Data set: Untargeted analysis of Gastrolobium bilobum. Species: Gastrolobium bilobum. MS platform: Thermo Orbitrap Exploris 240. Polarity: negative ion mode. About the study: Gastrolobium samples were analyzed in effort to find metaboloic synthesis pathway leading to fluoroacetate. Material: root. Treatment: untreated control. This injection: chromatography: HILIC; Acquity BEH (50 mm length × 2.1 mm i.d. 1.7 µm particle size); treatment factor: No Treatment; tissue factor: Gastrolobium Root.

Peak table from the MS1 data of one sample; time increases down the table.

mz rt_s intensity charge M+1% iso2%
361.995 135 1.4e5 - - -
186.934 135 1.3e5 - - -
157.931 135 1.2e5 - - -
218.965 135 1.1e5 - - -
143.952 135 1.1e5 - - -
267.953 135 1.0e5 - - -
203.937 135 9.0e4 - - -
175.942 135 8.7e4 - - -
189.940 135 7.9e4 - - -
388.876 135 6.6e4 - - -
408.000 135 6.5e4 - - -
161.885 135 6.2e4 - - -
431.062 135 6.0e4 - - -
194.989 135 5.4e4 - - -
141.936 135 5.2e4 - - -
57.983 135 4.5e4 - - -
147.030 135 2.3e5 - - -
227.056 135 9.7e4 - - -
230.913 135 8.0e4 - - -
193.035 135 6.2e4 - - -
128.960 135 6.1e4 - - -
189.946 135 4.2e4 - - -
401.130 135 8.2e4 - - -
162.987 135 5.0e4 - - -
82.028 135 4.2e4 - - -
284.916 135 1.3e5 - - -
276.072 135 1.0e5 - - -
316.853 135 6.4e4 - - -
121.039 135 4.5e4 - - -
164.957 136 2.3e5 - - -
305.885 136 7.4e4 - - -
264.882 136 6.7e4 - - -
456.846 136 6.4e4 - - -
202.072 136 5.6e4 - - -
220.962 136 5.1e4 - - -
136.863 136 4.5e5 - - -
216.928 136 3.0e5 - - -
227.937 136 1.6e5 - - -
336.887 136 1.3e5 - - -
273.942 136 1.3e5 - - -
159.965 136 1.1e5 - - -
408.881 136 7.8e4 - - -
297.985 136 5.9e4 - - -
314.905 136 5.0e5 - - -
210.962 136 4.9e5 - - -
168.981 136 4.9e5 - - -
260.959 136 3.4e5 - - -
317.010 136 2.0e5 - - -
196.976 136 1.5e5 - - -
337.054 136 1.3e5 - - -
238.898 136 1.2e5 - - -
434.864 136 9.7e4 - - -
263.017 136 8.8e4 - - -
289.033 136 8.3e4 - - -
363.876 136 8.0e4 - - -
630.818 136 6.4e4 - - -
335.875 136 3.2e5 - - -
283.903 136 1.6e5 - - -
532.841 136 9.5e4 - - -
196.895 136 3.8e5 - - -
586.854 136 1.6e5 - - -
204.085 136 7.7e4 - - -
392.905 136 6.7e4 - - -
98.974 136 1.0e5 - - -
158.925 136 9.0e4 - - -
512.823 136 7.3e4 - - -
166.975 136 5.7e4 - - -
199.007 136 4.7e4 - - -
488.877 137 4.7e5 - - -
178.940 137 1.0e5 - - -
78.959 137 2.8e5 - - -
132.030 137 1.7e5 - - -
684.831 137 5.2e4 - - -
608.836 137 8.0e4 - - -
706.813 137 6.4e4 - - -
197.895 137 5.2e4 - - -
226.801 137 8.3e4 - - -
79.018 137 5.8e4 - - -
234.762 137 1.5e5 - - -
439.817 137 5.3e4 - - -
336.876 137 4.8e4 - - -
510.859 137 2.2e5 - - -
542.797 137 1.1e5 - - -
232.764 138 1.7e5 - - -
230.766 138 1.4e5 - - -
243.864 138 9.1e4 - - -
668.816 138 7.4e4 - - -
236.759 138 6.9e4 - - -
326.989 138 5.8e4 - - -
289.869 138 2.3e5 - - -
193.072 138 6.0e4 - - -
586.808 138 4.7e4 - - -
544.797 138 4.5e4 - - -
328.968 138 4.3e4 - - -
444.820 138 2.0e5 - - -
387.846 138 1.7e5 - - -
224.803 138 1.2e5 - - -
555.786 138 4.5e4 - - -
260.959 138 4.0e5 - - -
460.946 138 9.5e4 - - -
288.997 138 8.6e4 - - -
630.818 138 7.0e4 - - -
134.018 138 1.3e5 - - -
346.843 138 1.1e5 - - -
289.033 138 9.5e4 - - -
564.778 138 7.6e4 - - -
198.918 138 7.2e4 - - -
277.033 138 5.5e4 - - -
554.788 138 4.4e4 - - -
163.025 138 4.3e4 - - -
207.015 138 2.2e5 - - -
317.010 138 1.8e5 - - -
196.976 138 1.5e5 - - -
446.820 138 8.7e4 - - -
254.913 138 7.4e4 - - -
238.898 139 1.4e5 - - -
68.996 139 1.2e5 - - -
182.997 139 1.2e5 - - -
293.028 139 9.5e4 - - -
263.017 139 7.6e4 - - -
193.908 139 7.0e4 - - -
235.903 139 5.8e4 - - -
468.802 139 4.9e4 - - -
283.903 139 1.3e5 - - -
310.956 139 6.5e4 - - -
368.825 139 5.8e4 - - -
337.033 139 5.6e4 - - -
228.064 139 4.8e4 - - -
227.052 139 4.5e4 - - -
434.864 139 9.7e4 - - -
200.986 139 9.5e4 - - -
390.871 139 4.1e5 1 28 -
227.937 139 1.3e5 - - -
185.947 139 1.1e5 - - -
143.952 139 1.0e5 - - -
179.056 139 9.8e4 - - -
267.953 139 9.4e4 - - -
348.843 139 7.2e4 - - -
360.881 139 6.8e4 - - -
408.881 139 6.6e4 - - -
96.020 139 4.5e4 - - -
159.965 139 2.0e5 - - -
249.942 139 1.4e5 - - -
273.942 139 1.3e5 - - -
186.934 139 1.2e5 - - -
466.801 139 8.6e4 - - -
173.009 139 6.2e4 - - -
388.876 139 6.0e4 - - -
237.062 139 5.4e4 - - -
57.983 139 4.9e4 - - -
233.930 139 4.7e5 1 9 -
188.942 139 2.4e5 - - -
147.030 139 1.8e5 - - -
165.040 139 1.8e5 - - -
135.030 139 1.6e5 - - -
284.916 139 1.1e5 - - -
246.988 139 9.2e4 - - -
203.937 139 9.0e4 - - -
175.942 139 7.9e4 - - -
305.885 139 7.2e4 - - -
223.061 139 2.0e5 - - -
115.004 139 7.9e4 - - -
189.940 139 6.5e4 - - -
347.026 139 6.3e4 - - -
297.985 139 6.0e4 - - -
141.936 139 4.6e4 - - -
195.051 140 3.5e5 - - -
68.996 140 1.2e5 - - -
230.913 140 1.1e5 - - -
182.978 140 1.1e5 - - -
336.887 140 1.0e5 - - -
300.049 140 6.5e4 - - -
209.067 140 4.6e4 - - -
135.019 140 4.6e4 - - -
116.929 140 4.5e4 - - -
191.056 140 2.1e5 - - -
299.919 140 1.4e5 - - -
157.931 140 9.2e4 - - -
192.023 140 8.8e4 - - -
316.853 140 8.4e4 - - -
111.009 140 4.8e4 - - -
163.986 140 4.7e4 - - -
175.061 140 4.2e4 - - -
203.020 140 2.0e5 - - -
239.056 140 2.0e5 - - -
294.871 140 1.1e5 - - -
142.945 140 5.7e4 - - -
248.922 140 1.4e5 - - -
310.888 140 4.7e4 - - -
78.959 140 4.5e4 - - -
218.965 140 2.1e5 - - -
200.955 140 5.0e4 - - -
318.854 140 4.3e4 - - -
173.104 140 1.3e5 - - -
264.882 140 7.3e4 - - -
194.989 141 4.9e4 - - -
164.957 141 1.6e5 - - -
220.962 141 8.3e4 - - -
242.900 141 5.9e4 - - -
146.035 141 5.3e4 - - -
